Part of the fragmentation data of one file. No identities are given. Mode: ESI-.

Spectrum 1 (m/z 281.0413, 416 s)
76.0744 1 | 191.0501 2 | 198.9539 10 | 199.1337 3 | 216.9641 2 | 220.9361 8 | 236.0352 11 | 237.8593 2 | 260.9800 2 | 281.0411 100

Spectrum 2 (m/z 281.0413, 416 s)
76.0744 1 | 191.0501 2 | 198.9539 10 | 199.1337 3 | 216.9641 2 | 220.9361 8 | 236.0352 11 | 237.8593 2 | 260.9800 2 | 281.0411 100

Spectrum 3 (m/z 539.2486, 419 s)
217.0025 2 | 374.9922 2 | 539.2491 100

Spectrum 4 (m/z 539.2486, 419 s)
217.0025 2 | 374.9922 2 | 539.2491 100

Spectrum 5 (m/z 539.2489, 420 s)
217.0027 3 | 374.9922 2 | 521.2375 1 | 539.2494 100

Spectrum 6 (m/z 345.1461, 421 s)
103.9213 5 | 158.9626 5 | 213.1036 25 | 226.1247 4 | 241.0988 100 | 246.9975 5 | 256.0152 5 | 256.1216 10 | 257.0192 23 | 269.1296 20 | 273.1250 81 | 300.1122 6 | 301.0084 62 | 345.1465 20

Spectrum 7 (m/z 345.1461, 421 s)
103.9213 5 | 158.9626 5 | 213.1036 25 | 226.1247 4 | 241.0988 100 | 246.9975 5 | 256.0152 5 | 256.1216 10 | 257.0192 23 | 269.1296 20 | 273.1250 81 | 300.1122 6 | 301.0084 62 | 345.1465 20

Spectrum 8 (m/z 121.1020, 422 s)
110.9799 92 | 111.9473 100 | 114.0408 88

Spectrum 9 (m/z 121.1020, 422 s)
110.9799 92 | 111.9473 100 | 114.0408 88

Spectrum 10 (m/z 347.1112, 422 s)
241.0872 100 | 242.0906 11

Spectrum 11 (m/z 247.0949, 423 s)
121.1024 11 | 165.0922 100 | 166.0956 5 | 247.0958 5

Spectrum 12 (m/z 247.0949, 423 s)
121.1024 11 | 165.0922 100 | 166.0956 5 | 247.0958 5

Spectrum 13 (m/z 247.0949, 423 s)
121.1024 11 | 165.0922 100 | 166.0956 5 | 247.0958 5

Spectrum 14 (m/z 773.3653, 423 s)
121.1024 16 | 165.0921 100 | 166.0956 11 | 181.0140 5 | 592.2434 23 | 607.2673 58 | 608.2703 12

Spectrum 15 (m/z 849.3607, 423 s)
167.0867 8 | 241.0874 100

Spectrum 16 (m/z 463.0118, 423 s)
85.0301 5 | 113.0246 10 | 217.0031 100 | 286.1441 6 | 299.0065 6

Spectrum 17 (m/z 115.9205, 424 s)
99.9266 100

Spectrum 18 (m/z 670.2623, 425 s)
181.0144 6 | 593.2461 11 | 594.2485 29 | 595.2531 37 | 608.2708 14 | 609.2724 57 | 610.2759 100

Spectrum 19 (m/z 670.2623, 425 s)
181.0144 6 | 593.2461 11 | 594.2485 29 | 595.2531 37 | 608.2708 14 | 609.2724 57 | 610.2759 100

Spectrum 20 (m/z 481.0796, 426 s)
85.0304 4 | 102.9141 4 | 192.9340 5 | 217.0032 7 | 234.9764 6 | 241.0874 17 | 309.3347 6 | 312.1040 5 | 353.8223 5 | 399.0769 100

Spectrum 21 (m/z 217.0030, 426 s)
174.9926 75 | 217.0032 100

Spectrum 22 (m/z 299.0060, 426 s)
174.9926 9 | 217.0031 100

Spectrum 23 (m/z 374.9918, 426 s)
174.9921 6 | 217.0032 100

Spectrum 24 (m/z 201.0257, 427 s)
79.9578 6 | 81.0592 5 | 124.0553 6 | 141.9364 11 | 157.0356 7 | 170.7917 6 | 180.9913 5 | 182.9962 7 | 201.0253 100

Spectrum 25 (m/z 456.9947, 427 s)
125.0074 22 | 167.0004 20 | 174.9925 37 | 217.0028 100

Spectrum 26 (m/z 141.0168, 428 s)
78.5356 13 | 87.5645 12 | 95.8671 14 | 107.3216 13 | 108.6316 12 | 123.8290 15 | 139.2101 15 | 141.0167 100

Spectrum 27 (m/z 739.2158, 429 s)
100.9341 75 | 115.9206 80 | 130.9440 100 | 131.9440 5

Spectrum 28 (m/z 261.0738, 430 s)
163.0739 5 | 217.0843 100 | 218.0876 5 | 261.0740 35

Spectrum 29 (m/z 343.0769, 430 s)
217.0843 27 | 256.0146 6 | 261.0740 100 | 300.0046 14

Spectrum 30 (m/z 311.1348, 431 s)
76.9704 4 | 158.0372 60 | 169.0658 70 | 170.0737 100 | 171.0769 4 | 202.0632 4 | 233.1032 5

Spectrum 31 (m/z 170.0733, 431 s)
158.0371 72 | 170.0740 100

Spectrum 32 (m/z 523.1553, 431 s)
195.1025 50 | 239.0923 100 | 261.0742 31 | 523.1553 10

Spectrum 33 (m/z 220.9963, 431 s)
141.0173 100 | 202.9933 4

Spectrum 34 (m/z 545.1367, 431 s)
88.9621 3 | 198.2374 4 | 217.0031 5 | 217.0841 29 | 224.2827 3 | 256.1884 3 | 261.0743 27 | 269.9904 3 | 280.9897 3 | 289.7958 3 | 314.3079 3 | 387.0760 5 | 501.1461 19 | 545.1379 100

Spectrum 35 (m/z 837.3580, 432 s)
158.0371 59 | 169.0657 27 | 170.0735 100 | 173.0605 11 | 175.0761 9 | 184.0527 4 | 185.0969 98 | 202.0633 5 | 229.0866 5 | 592.2419 9 | 607.2657 29

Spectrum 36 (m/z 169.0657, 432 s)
141.0709 1 | 169.0658 100

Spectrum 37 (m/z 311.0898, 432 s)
158.0372 60 | 169.0658 73 | 170.0736 100

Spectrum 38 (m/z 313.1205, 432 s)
126.9053 100 | 213.1036 7 | 233.1038 5 | 251.1196 6

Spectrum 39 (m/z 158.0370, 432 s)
80.0650 19 | 99.9265 31 | 114.9340 100 | 116.9285 41 | 147.1487 21

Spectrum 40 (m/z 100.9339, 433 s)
99.9266 40 | 100.9341 100 | 101.0248 1

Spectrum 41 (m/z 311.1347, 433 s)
158.0372 29 | 169.0657 12 | 170.0736 73 | 173.0606 8 | 175.0763 5 | 185.0970 100 | 251.1140 5

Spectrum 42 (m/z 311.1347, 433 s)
158.0372 29 | 169.0657 12 | 170.0736 73 | 173.0606 8 | 175.0763 5 | 185.0970 100 | 251.1140 5

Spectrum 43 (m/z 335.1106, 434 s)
105.0174 7 | 158.0372 35 | 169.0656 12 | 170.0736 60 | 173.0604 10 | 175.0763 11 | 184.0527 5 | 185.0970 100 | 186.1004 9 | 202.0633 5 | 209.1546 7 | 229.0864 5 | 315.0416 22

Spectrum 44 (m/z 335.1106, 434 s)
105.0174 7 | 158.0372 35 | 169.0656 12 | 170.0736 60 | 173.0604 10 | 175.0763 11 | 184.0527 5 | 185.0970 100 | 186.1004 9 | 202.0633 5 | 209.1546 7 | 229.0864 5 | 315.0416 22

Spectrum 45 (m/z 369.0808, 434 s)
116.9286 19 | 158.0372 60 | 169.0658 67 | 170.0737 100 | 192.1029 5 | 216.9886 5

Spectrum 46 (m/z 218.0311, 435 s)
87.0074 1 | 96.8637 1 | 115.1336 1 | 174.9926 4 | 175.0526 1 | 175.9960 5 | 218.0313 100

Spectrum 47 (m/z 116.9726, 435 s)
99.9269 100 | 100.9267 5

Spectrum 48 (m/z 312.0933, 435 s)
158.0372 30 | 159.0408 25 | 169.0661 12 | 170.0739 66 | 171.0771 48 | 173.0608 4 | 174.0640 4 | 176.0792 4 | 185.0971 80 | 186.1004 100 | 251.1138 13 | 252.1154 8 | 253.1089 12

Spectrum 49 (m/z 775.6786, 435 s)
126.9049 100

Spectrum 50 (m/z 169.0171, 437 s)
158.0371 100

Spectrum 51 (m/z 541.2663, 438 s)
75.0092 1 | 113.0247 1 | 541.2662 100

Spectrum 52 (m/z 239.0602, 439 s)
151.1129 23 | 195.1028 100 | 196.1060 5 | 223.0285 10

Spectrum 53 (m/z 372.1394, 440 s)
79.0633 4 | 108.0677 4 | 120.0127 100 | 202.8544 5 | 241.0057 5 | 294.0941 5 | 315.9894 6

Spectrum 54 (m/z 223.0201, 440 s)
96.9610 6 | 141.0171 100

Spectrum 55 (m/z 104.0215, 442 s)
75.4802 80 | 84.1062 83 | 86.6580 98 | 90.5438 100 | 95.2495 83

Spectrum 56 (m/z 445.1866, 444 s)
89.0985 5 | 96.9608 100 | 101.0413 7 | 137.0767 8 | 176.0665 6 | 206.9864 8 | 220.9365 14 | 302.7775 7 | 415.1792 26

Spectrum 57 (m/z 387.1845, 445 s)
141.0169 90 | 387.1844 100

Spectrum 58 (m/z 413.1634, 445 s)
270.9254 3 | 288.8810 1 | 330.8928 3 | 352.8752 1 | 413.1634 100

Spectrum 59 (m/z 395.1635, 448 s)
130.1261 70 | 203.1837 71 | 282.0027 73 | 346.2614 81 | 389.7864 100

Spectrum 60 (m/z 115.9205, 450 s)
99.9266 100

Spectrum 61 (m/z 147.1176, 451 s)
85.9176 93 | 91.1262 83 | 93.0528 76 | 94.8796 100 | 96.8613 79 | 117.1213 91

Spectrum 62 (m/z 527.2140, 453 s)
85.0304 6 | 126.9053 100 | 151.0404 8 | 167.0352 7

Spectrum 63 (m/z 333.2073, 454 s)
333.2071 100

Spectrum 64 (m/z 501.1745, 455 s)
195.1030 11 | 217.0850 22 | 239.0929 27 | 261.0748 100 | 337.0616 4

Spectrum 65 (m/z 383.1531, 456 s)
96.9607 12 | 383.1529 100

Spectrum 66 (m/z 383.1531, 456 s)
96.9607 12 | 383.1529 100

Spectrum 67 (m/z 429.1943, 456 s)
333.2069 100 | 429.1945 6

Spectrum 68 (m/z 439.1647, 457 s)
80.9658 16 | 243.1239 57 | 261.9321 4 | 325.0964 6 | 333.2079 100 | 334.2112 15 | 439.1651 87

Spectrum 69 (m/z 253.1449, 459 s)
209.1552 100

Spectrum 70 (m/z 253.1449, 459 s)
209.1552 100

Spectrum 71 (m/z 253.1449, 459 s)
209.1552 100

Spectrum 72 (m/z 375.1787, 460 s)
217.0028 100 | 220.1469 6 | 221.1547 53 | 236.1050 92 | 274.8801 5 | 292.8906 6 | 293.1754 40 | 314.8736 14 | 375.1792 6

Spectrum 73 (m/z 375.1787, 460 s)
217.0028 100 | 220.1469 6 | 221.1547 53 | 236.1050 92 | 274.8801 5 | 292.8906 6 | 293.1754 40 | 314.8736 14 | 375.1792 6

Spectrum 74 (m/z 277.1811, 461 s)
92.0094 1 | 93.8771 2 | 99.0098 3 | 104.8684 2 | 113.0244 2 | 131.0135 2 | 189.0576 17 | 192.9893 9 | 205.1597 3 | 212.9953 2 | 236.9965 3 | 245.0674 2 | 277.1810 100
